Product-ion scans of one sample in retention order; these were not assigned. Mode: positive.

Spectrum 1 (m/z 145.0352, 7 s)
#	ProductMz	norm. int.
1	71.049	41
2	84.960	999
3	97.008	44
4	99.044	115
5	100.112	89
6	102.970	250
7	120.981	106
8	121.966	36
9	122.019	559
10	127.039	48

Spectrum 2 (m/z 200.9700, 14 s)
#	ProductMz	norm. int.
1	100.024	172
2	105.003	107
3	110.009	112
4	128.019	999
5	129.020	259
6	130.017	364
7	146.030	161
8	185.986	379
9	186.985	339
10	190.989	376

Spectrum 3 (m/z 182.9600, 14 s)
#	ProductMz	norm. int.
1	117.991	442
2	118.991	103
3	119.988	139
4	130.997	103
5	136.001	398
6	137.002	81
7	137.998	129
8	140.003	457
9	141.007	44
10	149.008	999

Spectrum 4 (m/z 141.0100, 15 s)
#	ProductMz	norm. int.
1	58.954	330
2	80.948	358
3	82.945	362
4	99.980	117
5	100.024	139
6	117.991	999
7	118.035	43
8	118.991	88
9	136.001	788
10	137.002	71

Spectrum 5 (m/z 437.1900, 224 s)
#	ProductMz	norm. int.
1	69.070	85
2	80.948	138
3	83.049	148
4	97.065	117
5	99.011	72
6	101.059	77
7	102.978	65
8	107.086	62
9	123.117	78
10	437.192	999

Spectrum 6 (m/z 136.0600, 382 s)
#	ProductMz	norm. int.
1	54.034	46
2	71.029	65
3	94.005	38
4	95.061	88
5	109.076	47
6	136.062	999

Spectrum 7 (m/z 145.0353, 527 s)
#	ProductMz	norm. int.
1	56.965	38
2	84.960	999
3	97.008	38
4	99.044	97
5	100.112	61
6	102.970	238
7	118.968	43
8	120.981	103
9	121.966	155
10	122.019	542

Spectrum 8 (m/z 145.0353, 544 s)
#	ProductMz	norm. int.
1	56.965	37
2	84.960	999
3	97.008	38
4	99.044	116
5	100.112	44
6	102.970	261
7	120.981	105
8	121.966	93
9	122.019	637
10	127.039	38

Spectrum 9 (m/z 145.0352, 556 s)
#	ProductMz	norm. int.
1	56.965	42
2	84.960	999
3	85.963	33
4	97.008	44
5	99.044	99
6	100.112	49
7	102.970	248
8	120.981	114
9	121.966	63
10	122.019	593

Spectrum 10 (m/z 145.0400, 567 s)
#	ProductMz	norm. int.
1	56.965	42
2	71.049	32
3	84.960	999
4	97.008	38
5	99.044	106
6	100.112	45
7	102.970	244
8	120.981	122
9	121.966	55
10	122.019	618

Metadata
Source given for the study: environmental samples
Instrument: Q Exactive
Preparation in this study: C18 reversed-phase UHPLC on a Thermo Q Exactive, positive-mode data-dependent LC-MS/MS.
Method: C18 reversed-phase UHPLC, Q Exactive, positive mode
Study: EMP 500 Metabolomics
Accession: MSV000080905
